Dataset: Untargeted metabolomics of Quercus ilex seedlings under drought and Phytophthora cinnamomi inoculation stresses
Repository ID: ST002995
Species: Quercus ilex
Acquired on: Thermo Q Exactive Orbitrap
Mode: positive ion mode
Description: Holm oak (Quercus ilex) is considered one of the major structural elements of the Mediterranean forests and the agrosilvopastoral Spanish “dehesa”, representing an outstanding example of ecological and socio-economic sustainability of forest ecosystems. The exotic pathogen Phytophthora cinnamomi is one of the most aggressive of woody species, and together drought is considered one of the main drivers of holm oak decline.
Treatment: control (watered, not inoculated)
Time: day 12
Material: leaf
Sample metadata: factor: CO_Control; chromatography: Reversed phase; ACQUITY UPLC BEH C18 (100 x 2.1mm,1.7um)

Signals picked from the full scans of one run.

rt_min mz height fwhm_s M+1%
8.85 221.1896 2.3e6 5 14
8.85 808.4577 2.2e6 3 88
8.85 511.3386 1.9e6 3 33
8.85 435.3249 1.9e6 3 32
8.85 241.2157 1.7e6 7 19
8.85 425.3406 1.6e6 3 30
8.85 673.3911 1.5e6 4 41
8.85 814.4933 4.8e6 3 44
8.85 531.3493 3.6e6 3 31
8.87 538.2694 4.9e6 4 21
8.87 297.1820 1.8e6 3 25
8.87 275.2001 1.6e6 3 19
8.88 263.1977 4.3e6 7 16
8.91 817.4330 4.0e6 2 47
8.92 469.3303 3.1e6 3 32
8.92 487.3408 2.9e6 3 33
8.93 635.4141 9.6e6 3 41
8.93 671.3751 5.1e6 3 39
8.93 814.4932 4.8e6 3 45
8.93 819.9503 3.3e6 3 21
8.93 331.0992 3.1e6 3 16
8.93 511.3385 2.5e6 2 31
8.93 407.3300 2.0e6 3 31
8.93 808.4576 2.0e6 3 84
8.93 306.2057 1.7e6 2 -
8.93 816.4401 1.4e6 2 94
8.93 326.1439 1.4e6 3 -
8.93 881.4187 4.6e6 3 53
8.93 277.1794 4.5e6 3 22
8.93 797.4667 4.3e6 3 52
8.93 203.1062 3.4e6 3 15
8.93 161.0957 2.9e6 3 11
8.93 249.1819 2.7e6 3 16
8.93 205.1583 2.4e6 3 15
8.93 435.3249 2.2e6 3 35
8.93 336.2524 2.0e6 3 22
8.93 467.3510 1.3e6 3 30
8.94 205.1947 2.0e6 4 15
8.94 532.3106 2.7e6 4 27
8.94 325.2706 2.2e6 6 21
8.95 203.1791 6.6e6 4 15
8.95 423.2344 3.0e6 3 24
8.96 415.2106 7.8e6 3 29
8.96 851.3962 1.5e6 2 60
8.97 359.2396 6.3e6 3 20
8.97 149.0958 5.5e6 3 11
8.97 354.2842 4.5e6 2 18
8.97 453.1665 2.1e6 2 29
9.00 657.3959 1.1e7 3 42
9.00 735.3615 3.5e6 3 46
9.00 668.4356 3.0e6 3 42
9.00 205.1583 1.8e6 3 15
9.01 91.0542 2.7e6 3 -
9.02 249.1819 3.7e6 3 14
9.02 303.1948 1.3e6 3 24
9.03 671.3752 8.7e6 3 41
9.03 351.2289 2.5e6 3 21
9.03 469.3302 1.8e6 3 39
9.03 487.3408 1.7e6 3 34
9.04 383.2760 6.2e6 3 22
9.04 373.2109 2.4e6 3 22
9.04 125.9860 8.2e6 10 -
9.05 241.1769 2.4e6 3 13
9.06 263.1977 1.1e7 3 17
9.06 241.2157 5.9e6 3 15
9.07 437.1926 1.6e6 3 -
9.08 292.2242 2.5e6 4 15
9.08 221.1168 1.9e6 3 16
9.08 309.2054 1.7e6 3 19
9.08 349.2706 1.4e6 3 21
9.09 489.3566 7.8e6 2 30
9.09 471.3461 4.9e6 3 33
9.09 735.3615 3.3e6 3 42
9.09 668.4357 2.3e6 3 42
9.09 367.2812 3.6e6 3 22
9.11 803.4538 3.1e6 3 43
9.11 553.2969 1.3e6 3 35
9.13 235.1689 7.4e6 3 15
9.13 647.3965 1.8e6 3 34
9.15 338.2660 2.0e6 3 18
9.15 331.1873 1.9e6 3 14
9.16 299.1613 1.2e7 3 18
9.16 277.1794 7.8e6 2 17
9.17 261.1821 2.6e6 3 15
9.17 161.0958 1.9e6 2 -
9.17 511.3386 9.4e6 3 33
9.18 369.2969 6.1e6 3 22
9.19 437.1926 6.1e6 3 28
9.20 125.9860 8.5e6 12 -
9.20 267.1562 1.3e6 3 -
9.21 599.4084 1.5e6 3 41
9.23 249.1845 2.0e6 3 16
9.23 343.2949 6.0e6 3 19
9.24 345.2030 9.0e6 3 21
9.24 365.2767 6.1e6 3 21
9.24 323.2211 4.9e6 2 22
9.24 281.1719 1.5e6 3 18
9.24 657.3961 3.8e6 3 42
9.25 539.2818 3.6e6 14 28
9.25 506.3832 3.8e6 3 34
9.26 489.3566 4.1e6 3 36
9.26 205.1583 3.3e6 3 14
9.26 605.3351 2.4e6 3 34
9.26 471.3460 1.9e6 3 35
9.26 140.0679 2.6e6 41 -
9.26 219.1739 1.9e6 3 20
9.26 339.2500 1.8e6 2 16
9.26 405.2239 1.7e6 3 22
9.27 267.1562 2.5e6 3 15
9.28 191.0851 4.4e6 3 14
9.28 277.1195 1.6e6 3 19
9.30 221.1507 1.7e6 2 14
9.31 803.4538 4.9e6 3 50
9.31 473.3617 2.3e6 3 33
9.32 338.2658 3.1e6 2 20
9.34 351.2863 3.9e6 3 17
9.35 242.2837 3.5e6 3 15
9.36 74.0962 4.2e6 77 -
9.36 391.2447 2.8e6 3 25
9.36 249.1845 1.8e6 3 19
9.37 289.1769 1.8e6 3 19
9.38 313.2132 4.7e6 2 21
9.38 511.3385 4.6e6 3 30
9.40 289.1534 3.4e6 2 13
9.40 267.1714 1.6e6 2 -
9.41 228.2681 3.6e6 3 16
9.43 317.1144 1.7e6 3 16
9.43 291.2289 1.3e6 3 -
9.44 278.2474 1.9e6 4 20
9.44 361.1767 1.7e6 2 17
9.45 305.2106 9.8e6 2 19
9.45 162.9912 2.2e6 245 -
9.46 316.2840 2.1e6 3 21
9.47 351.0987 7.8e6 3 19
9.47 91.0539 2.3e6 3 -
9.47 647.2605 2.0e6 2 40
9.47 397.0951 1.5e6 3 20
9.47 289.1533 1.6e6 2 -
9.48 318.2398 8.0e6 5 20
9.48 90.9764 4.0e6 33 -
9.48 296.2580 2.1e6 2 17
9.49 281.1720 4.4e6 3 16
9.50 613.2762 3.2e6 3 38
9.50 657.3748 2.2e6 3 43
9.50 337.2345 1.5e6 3 -
9.50 259.1899 1.3e6 3 -
9.50 374.3256 1.3e6 3 21
9.51 317.1144 1.0e7 3 20
9.51 363.1107 8.2e6 3 18
9.51 338.2317 4.7e6 3 22
9.51 310.2347 3.8e6 3 15
9.51 369.1278 3.4e6 3 21
9.51 324.2161 3.4e6 3 20
9.51 395.1371 3.2e6 2 20
9.51 310.2005 2.5e6 3 16
9.51 121.0281 2.3e6 3 -
9.51 288.2530 2.1e6 3 16
9.53 292.2240 1.3e6 2 -
9.54 125.9860 8.6e6 20 -
9.58 383.2032 3.7e6 3 21
9.58 295.1665 1.8e6 2 21
9.59 497.3593 2.4e6 2 34
9.59 293.1719 1.4e6 2 16
9.60 280.2630 3.6e6 3 22
9.60 277.2158 1.2e7 3 20
9.60 222.1825 1.1e7 3 13
9.62 125.9860 8.8e6 7 -
9.62 293.2083 4.0e6 3 20
9.62 285.2420 1.6e6 3 20
9.66 657.3751 4.7e6 2 45
9.66 635.3935 1.4e6 2 41
9.69 318.2399 1.2e7 4 20
9.69 296.2580 3.0e6 4 19
9.69 647.3391 2.5e6 4 38
9.69 235.1663 1.5e6 2 -
9.69 431.2549 2.6e6 2 28
9.70 326.3776 8.8e6 2 22
9.71 401.2422 3.2e6 2 18
9.71 365.2656 2.6e6 2 21
9.71 125.9860 8.4e6 4 -
9.71 533.2789 1.5e6 2 40
9.72 497.3595 1.5e6 4 31
9.73 280.2631 6.5e6 3 19
9.74 495.3437 1.3e6 4 42
9.74 310.2372 6.0e6 2 21
9.74 107.0489 1.7e6 3 -
9.74 331.1665 1.6e6 2 24
9.75 290.2322 2.7e6 2 15
9.75 311.1614 2.2e6 3 12
9.75 231.1587 2.1e6 2 12
9.77 269.2083 7.6e6 2 19
9.77 224.0558 2.4e6 3 -
9.78 284.3308 7.7e6 3 22
9.79 318.2399 4.7e6 2 17
9.80 199.1690 3.0e6 2 12
9.80 304.2478 1.5e6 2 -
9.80 111.1166 1.5e6 2 -
9.81 313.2344 3.4e6 2 18
9.81 310.1684 2.2e6 2 22
9.81 453.3332 2.0e6 2 31
9.82 264.1720 1.9e6 2 21
9.82 324.2142 3.5e6 2 19
9.83 315.1561 3.1e6 2 20
9.83 497.3593 4.4e6 2 36
9.83 357.2605 2.4e6 2 19
9.83 353.3019 1.3e6 4 27
9.84 125.9860 8.8e6 18 -
9.84 319.2239 2.1e6 3 23
9.85 320.2555 4.4e6 4 19
9.85 401.2866 1.4e6 3 26
9.86 309.2031 7.1e6 2 17
9.86 311.1258 2.9e6 2 13
9.86 269.2082 2.0e6 2 16
9.86 287.2213 1.6e6 2 17
9.87 395.2761 1.4e6 3 21
9.88 425.2138 6.0e6 2 22
9.88 511.3385 1.3e6 2 -
9.88 242.2837 1.6e6 3 17
9.89 647.3391 1.8e6 3 37
9.89 569.2501 1.7e6 2 31
9.90 499.3750 2.1e6 2 34
9.91 393.3078 3.0e6 2 31
9.91 467.3487 2.2e6 2 29
9.91 694.4000 2.1e6 2 36
9.91 371.3262 2.1e6 2 28
9.92 353.2678 9.1e6 2 22
9.92 358.1637 8.5e6 2 37
9.92 405.2604 1.6e6 2 26
9.92 402.3571 7.7e6 3 27
9.93 449.2866 1.4e6 2 27
9.94 322.2712 5.1e6 2 20
9.94 493.3127 1.6e6 2 30
9.95 537.3389 1.6e6 2 27
9.95 511.3385 1.4e6 3 34
9.95 394.3285 2.2e6 2 26
9.96 324.2528 1.1e7 2 21
9.96 107.0489 6.8e6 2 8
9.96 345.1821 4.6e6 2 22
9.96 195.1014 3.5e6 2 12
9.96 251.1638 2.6e6 2 14
9.96 149.0594 1.5e6 2 -
9.99 325.1621 3.6e6 2 14
9.99 397.2918 6.9e6 3 22
9.99 591.2708 5.2e6 5 43
9.99 149.0229 3.8e6 4 -
10.00 320.2556 9.7e6 3 20
10.00 104.1068 2.4e6 3 -
10.00 278.6388 1.9e6 3 30
10.00 298.2737 1.3e6 4 19
10.00 280.2631 1.3e6 3 23
10.00 518.3233 3.8e6 2 29
10.00 540.3052 2.1e6 3 28
10.01 249.1820 1.9e6 2 16
10.01 353.2680 6.5e6 2 22
10.01 322.2712 5.2e6 2 18
10.01 358.1637 4.6e6 2 40
10.01 250.1410 3.0e6 2 14
10.01 725.3650 1.5e6 2 44
10.02 476.2764 1.6e6 2 29
10.02 281.2471 5.0e6 2 19
10.02 299.2576 2.2e6 2 23
10.03 589.3402 2.4e6 2 31
10.03 437.3406 2.4e6 2 26
10.03 455.3512 2.3e6 4 36
10.03 490.3883 2.2e6 2 34
10.03 319.2240 1.4e6 3 21
10.03 307.2603 3.1e6 3 21
10.03 140.0679 2.2e6 40 -
10.04 149.0229 4.0e6 46 -
10.04 228.2318 1.3e6 2 -
10.05 332.2555 1.7e6 2 19
10.05 274.2137 4.0e6 6 19
10.05 252.2318 1.4e6 6 18
10.06 194.1147 3.2e6 2 -
10.08 335.2575 2.3e6 2 20
10.08 497.3597 2.1e6 3 34
10.08 261.2209 1.6e6 2 -
10.08 307.2240 1.3e6 3 26
10.08 532.3473 5.0e6 2 32
10.08 553.2765 3.5e6 2 34
10.08 497.3101 3.2e6 2 35
10.08 599.2729 2.1e6 2 32
10.08 605.2900 1.4e6 2 33
10.09 363.2864 7.0e6 2 23
10.09 240.2318 2.3e6 2 19
10.09 341.3045 1.7e6 2 26
10.09 262.2138 3.5e6 3 17
10.10 394.3285 2.8e6 2 23
10.10 483.3803 2.1e6 3 34
10.10 569.2505 1.3e6 2 33
10.10 104.1068 4.4e6 2 6
10.10 518.3234 3.4e6 2 31
10.10 540.3055 2.1e6 2 34
10.10 278.6388 1.9e6 2 33
10.11 493.3281 2.0e6 3 33
10.12 321.2395 4.1e6 3 19
10.12 476.2765 1.3e6 2 23
10.12 338.2659 1.3e6 2 21
10.12 312.3620 4.9e6 3 23
10.13 309.2759 1.7e6 2 19
10.13 250.2137 4.7e6 2 15
10.13 228.2319 3.5e6 2 16
10.14 614.3866 1.9e6 2 34
10.16 701.3710 2.5e6 2 34
10.17 473.3618 7.5e6 2 35
10.17 277.1375 6.5e6 2 29
10.17 455.3513 4.6e6 2 32
10.17 532.3473 3.8e6 2 34
10.17 589.3403 2.6e6 2 36
10.17 553.2766 2.5e6 2 30
10.17 409.3458 2.4e6 2 33
10.17 437.3407 2.2e6 2 37
10.17 207.1741 1.7e6 2 -
10.17 599.2733 1.6e6 2 29
10.17 490.3884 1.3e6 2 31
10.17 261.2210 1.3e6 2 -
10.17 345.2396 5.6e6 2 21
10.17 305.2455 1.8e6 5 19
10.20 323.2552 5.4e6 3 21
10.20 270.3151 3.1e6 3 25
10.20 283.2628 2.2e6 3 19
10.20 312.1841 6.1e6 2 19
10.20 477.4383 6.1e6 2 32
10.20 739.3806 2.0e6 2 48
10.20 467.3488 1.3e6 2 37
10.21 266.1876 2.2e6 2 -
10.21 344.2555 1.5e6 2 19
10.21 344.2102 1.3e6 2 -
10.21 455.4565 1.3e6 2 -
10.22 381.2757 5.1e6 2 27
10.22 430.3883 3.5e6 2 28
10.23 352.2453 1.1e7 2 22
10.23 172.1328 2.6e6 2 -
10.23 368.2181 1.6e6 3 19
10.23 194.1145 1.4e6 2 -
10.23 261.2209 2.7e6 3 19
10.23 371.1621 2.7e6 13 -
10.24 316.2033 6.9e6 5 22
10.24 362.1997 2.9e6 3 21
10.24 262.2138 2.5e6 2 16
10.24 240.2317 2.2e6 2 -
10.24 701.3708 1.3e6 2 38
10.25 384.1928 2.7e6 2 25
10.25 297.2397 2.8e6 4 17
10.26 845.5008 1.5e6 3 44
10.27 288.2294 1.4e6 3 -
10.28 477.3331 2.6e6 3 32
10.28 341.2657 6.1e6 3 19
10.28 263.1977 1.7e6 2 -
10.29 385.2917 8.2e6 4 22
10.29 497.3593 5.8e6 2 35
10.29 641.3802 1.8e6 3 44
10.29 424.3625 1.6e6 3 23
10.29 380.3364 1.5e6 3 20
10.29 90.9764 7.6e6 48 -
10.30 429.3179 8.9e6 3 24
10.30 473.3441 6.4e6 3 27
10.30 517.3702 4.7e6 4 32
10.30 353.2673 2.3e6 2 25
10.30 468.3886 2.2e6 3 26
10.30 512.4148 2.1e6 3 28
10.30 367.2450 1.7e6 3 22
10.31 561.3964 2.8e6 3 34
10.31 605.4226 1.6e6 3 37
10.31 539.3181 6.6e6 2 29
10.31 165.1121 2.3e6 2 -
10.31 368.2190 1.8e6 2 27
10.31 278.1457 1.4e6 2 -
10.31 556.4411 1.4e6 3 34
10.32 172.1328 7.4e6 2 8
10.32 194.1148 5.4e6 2 8
10.32 188.1277 2.0e6 2 -
10.32 210.1096 1.6e6 2 -
10.32 187.1326 1.6e6 2 -
10.32 109.1010 1.4e6 2 -
10.32 306.2400 1.3e6 2 -
10.32 507.4877 9.4e6 2 35
10.32 292.2032 8.1e6 3 18
10.32 237.2209 5.0e6 2 15
10.32 344.2166 4.3e6 2 22
10.32 299.3050 2.6e6 2 23
10.32 285.2898 2.1e6 2 -
10.32 322.2224 1.8e6 2 -
10.32 406.1872 1.6e6 2 -
10.33 219.2105 1.4e6 2 -
10.33 554.3809 1.5e6 3 38
10.34 677.3710 2.8e6 2 32
10.34 104.1068 1.8e6 2 -
10.35 333.2395 3.7e6 4 21
10.35 302.2450 2.9e6 2 21
10.36 313.1770 4.5e6 2 21
10.36 277.2134 1.9e6 2 -
10.37 325.2344 4.9e6 2 16
10.37 326.1998 1.7e6 3 17
10.37 90.9765 8.9e6 4 -
10.37 353.2680 2.9e6 2 23
10.37 391.2239 1.9e6 2 34
10.38 253.2134 6.6e6 2 15
10.38 425.2867 3.3e6 2 25
10.39 367.2813 3.1e6 4 23
